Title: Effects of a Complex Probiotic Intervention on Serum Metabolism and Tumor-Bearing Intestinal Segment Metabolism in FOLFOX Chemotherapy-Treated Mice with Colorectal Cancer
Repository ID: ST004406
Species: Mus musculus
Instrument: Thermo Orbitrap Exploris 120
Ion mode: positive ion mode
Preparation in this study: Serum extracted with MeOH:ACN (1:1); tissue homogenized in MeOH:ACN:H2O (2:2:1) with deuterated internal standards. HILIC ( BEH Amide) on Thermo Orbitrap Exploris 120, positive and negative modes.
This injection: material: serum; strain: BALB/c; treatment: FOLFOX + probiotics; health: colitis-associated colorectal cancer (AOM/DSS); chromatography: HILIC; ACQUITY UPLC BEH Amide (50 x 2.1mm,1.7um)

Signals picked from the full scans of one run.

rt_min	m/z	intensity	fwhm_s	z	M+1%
4.33	204.134	9.7e4	7	-	-
4.34	304.162	1.2e5	6	-	-
4.34	551.239	5.4e4	4	-	-
4.35	289.126	4.7e5	18	1	8
4.37	369.225	2.5e5	5	1	16
4.38	140.093	6.1e5	20	-	-
4.38	198.135	4.8e5	4	-	-
4.38	229.088	9.7e4	4	-	-
4.38	457.169	8.7e4	5	-	-
4.38	156.949	8.3e4	33	-	-
4.38	172.922	6.9e4	31	-	-
4.39	269.115	1.2e5	6	-	-
4.39	537.223	8.5e4	6	-	-
4.39	239.187	5.8e4	49	-	-
4.39	123.067	5.2e4	22	-	-
4.41	796.840	1.1e5	3	2	86
4.42	288.167	1.3e5	5	-	-
4.42	577.764	9.8e4	6	2	55
4.42	885.115	5.1e4	3	-	-
4.43	404.175	1.1e5	6	-	-
4.43	158.104	9.9e4	19	-	-
4.43	158.165	7.3e4	73	-	-
4.45	144.928	5.4e4	43	-	-
4.46	712.831	9.0e5	5	2	72
4.46	662.308	4.0e5	4	2	63
4.46	723.822	1.2e5	5	2	69
4.46	332.193	6.6e4	9	-	-
4.47	337.172	2.9e5	12	1	13
4.47	156.068	2.0e5	23	-	-
4.47	511.257	9.0e4	2	-	-
4.50	201.135	9.6e4	6	-	-
4.53	783.334	4.5e5	4	2	86
4.53	791.847	2.8e5	5	2	76
4.53	794.325	2.4e5	4	2	75
4.53	200.041	6.6e4	35	-	-
4.53	802.312	5.9e4	4	-	-
4.54	233.150	1.6e6	3	-	-
4.54	171.096	5.7e5	57	-	-
4.54	177.123	2.7e5	52	-	-
4.55	790.882	1.8e5	5	2	92
4.55	805.851	1.6e5	3	2	82
4.55	740.358	7.8e4	4	2	70
4.55	171.090	7.1e4	56	-	-
4.55	170.129	6.6e4	131	-	-
4.57	831.860	1.0e6	5	2	82
4.57	861.386	4.4e5	3	2	83
4.57	359.125	2.5e5	16	1	19
4.57	839.847	2.5e5	5	2	83
4.57	842.850	2.2e5	5	2	89
4.57	375.099	1.5e5	20	-	-
4.57	386.124	1.1e5	16	-	-
4.57	430.162	1.1e5	14	-	-
4.57	850.837	1.1e5	4	2	114
4.57	143.082	8.1e4	81	-	-
4.57	288.087	7.0e4	38	-	-
4.57	223.045	6.6e4	75	-	-
4.57	853.842	6.5e4	4	2	105
4.57	861.828	5.8e4	4	2	87
4.57	581.920	5.2e4	3	-	-
4.58	770.345	1.2e6	5	2	80
4.58	281.048	2.3e5	19	-	-
4.58	781.336	2.2e5	5	2	83
4.58	402.098	1.0e5	17	-	-
4.58	446.136	7.3e4	12	-	-
4.58	789.325	6.8e4	5	2	93
4.58	156.063	5.1e4	17	-	-
4.59	798.341	1.1e5	5	2	70
4.59	239.001	7.7e4	46	-	-
4.60	898.919	1.0e6	5	2	89
4.60	606.943	2.8e5	5	3	99
4.60	599.615	2.6e5	4	3	108
4.60	318.202	1.1e5	7	-	-
4.60	936.814	1.1e5	4	3	144
4.60	909.910	8.9e4	5	2	93
4.60	1093.914	8.0e4	20	-	-
4.62	806.337	2.9e5	3	1	46
4.62	848.395	2.2e5	5	2	90
4.62	817.327	1.5e5	3	2	78
4.62	318.129	7.4e4	45	-	-
4.62	1091.538	5.4e4	14	-	-
4.62	807.846	5.1e4	5	-	-
4.63	184.073	2.2e6	7	1	5
4.63	304.162	4.9e5	8	1	11
4.63	262.051	2.8e5	7	1	10
4.63	814.851	1.7e5	5	2	85
4.63	1093.666	1.1e5	17	-	-
4.63	266.173	8.8e4	88	-	-
4.63	1091.914	6.6e4	14	-	-
4.63	297.022	6.1e4	20	-	-
4.63	972.038	5.7e4	26	-	-
4.63	573.260	5.5e4	4	-	-
4.63	1094.792	5.1e4	16	2	122
4.64	884.390	1.3e5	5	2	97
4.64	1092.165	1.2e5	10	-	-
4.64	1095.539	7.4e4	19	-	-
4.64	206.055	6.4e4	7	-	-
4.64	1095.163	5.7e4	16	2	138
4.66	1090.417	1.1e5	22	-	-
4.66	316.979	5.2e4	23	-	-
4.67	156.084	2.2e5	15	-	-
4.67	1092.418	1.6e5	13	1	85
4.67	1092.040	9.2e4	15	2	163
4.67	1090.165	7.9e4	13	2	196
4.67	1090.038	7.6e4	8	2	180
4.67	1095.413	7.4e4	13	1	67
4.67	170.100	6.6e4	33	-	-
4.67	1098.414	5.4e4	13	-	-
4.68	276.155	2.3e5	9	-	-
4.68	1093.790	1.2e5	20	-	-
4.68	217.155	1.1e5	17	-	-
4.68	1094.163	6.6e4	15	-	-
4.70	172.097	7.5e4	105	-	-
4.70	1094.039	7.4e4	15	2	73
4.70	1091.290	5.9e4	35	-	-
4.70	234.054	5.5e4	42	-	-
4.70	184.083	5.3e4	25	-	-
4.71	221.150	6.0e5	13	1	8
4.71	156.085	2.9e5	37	-	-
4.71	198.135	1.7e5	4	-	-
4.71	1092.292	1.4e5	13	-	-
4.71	156.090	5.8e4	31	-	-
4.72	375.224	7.4e5	2	-	-
4.72	188.116	2.7e5	2	-	-
4.72	399.145	9.0e4	25	-	-
4.72	194.033	5.8e4	32	-	-
4.72	1094.663	5.7e4	23	-	-
4.74	124.087	3.1e5	55	-	-
4.74	95.060	1.2e5	65	-	-
4.74	170.083	8.4e4	62	-	-
4.74	241.031	8.2e4	24	-	-
4.74	1090.291	7.7e4	18	-	-
4.74	82.053	7.6e4	56	-	-
4.74	142.035	5.5e4	65	-	-
4.74	289.140	5.3e4	28	-	-
4.75	110.071	2.2e6	31	1	6
4.75	642.326	7.6e4	5	3	87
4.75	1095.914	6.1e4	29	-	-
4.75	973.708	5.8e4	31	-	-
4.76	484.277	7.0e5	3	1	24
4.76	664.786	1.4e5	3	2	76
4.76	178.059	1.4e5	36	1	20
4.76	1096.039	7.2e4	24	-	-
4.76	969.595	5.3e4	16	-	-
4.76	1094.288	5.1e4	15	-	-
4.77	157.080	2.0e6	55	1	7
4.77	157.074	3.4e5	55	-	-
4.79	204.147	7.3e4	16	-	-
4.79	170.102	6.1e4	42	-	-
4.79	969.817	5.8e4	16	-	-
4.79	93.045	5.2e4	44	-	-
4.80	116.071	3.4e6	4	-	-
4.80	115.087	1.3e6	4	-	-
4.80	971.263	8.1e4	36	-	-
4.80	427.095	6.5e4	17	-	-
4.80	172.108	5.4e4	19	-	-
4.81	70.065	4.3e5	4	-	-
4.81	279.686	7.1e4	6	-	-
4.83	205.155	3.3e5	15	1	9
4.83	297.145	5.9e4	44	-	-
4.83	145.097	5.4e4	65	-	-
4.83	156.093	5.0e4	14	-	-
4.84	874.739	6.9e4	34	-	-
4.85	174.124	2.3e5	12	-	-
4.85	301.152	1.2e5	3	-	-
4.87	188.139	4.5e5	13	1	8
4.87	152.071	1.6e5	101	-	-
4.87	874.639	7.0e4	25	-	-
4.87	971.929	6.9e4	35	-	-
4.87	875.941	5.3e4	20	-	-
4.88	70.065	5.0e5	25	-	-
4.88	130.097	2.3e5	26	-	-
4.88	117.074	2.0e5	28	-	-
4.88	1093.292	1.8e5	32	-	-
4.88	106.086	1.6e5	102	-	-
4.88	1091.042	1.2e5	29	-	-
4.88	971.596	1.2e5	5	-	-
4.88	971.707	9.2e4	24	-	-
4.88	116.090	9.0e4	21	-	-
4.88	876.040	8.9e4	27	-	-
4.88	876.340	8.8e4	20	-	-
4.88	127.098	6.2e4	35	-	-
4.89	191.139	1.8e6	18	1	8
4.89	189.135	4.1e5	22	1	8
4.89	175.129	2.7e5	25	-	-
4.89	197.101	7.9e4	18	-	-
4.89	876.639	6.9e4	29	-	-
4.89	89.107	5.0e4	68	-	-
4.90	1092.670	1.8e5	31	2	121
4.90	218.150	1.1e5	15	-	-
4.92	176.116	6.2e5	25	-	-
4.92	260.197	3.4e5	4	-	-
4.92	521.272	1.6e5	9	-	-
4.92	521.021	1.5e5	10	2	63
4.92	1090.792	1.5e5	32	-	-
4.92	876.737	6.7e4	27	-	-
4.92	253.096	5.7e4	26	-	-
4.92	1038.645	5.2e4	14	-	-
4.93	1092.795	2.3e5	28	-	-
4.93	272.018	1.5e5	39	-	-
4.93	175.106	1.4e5	16	1	19
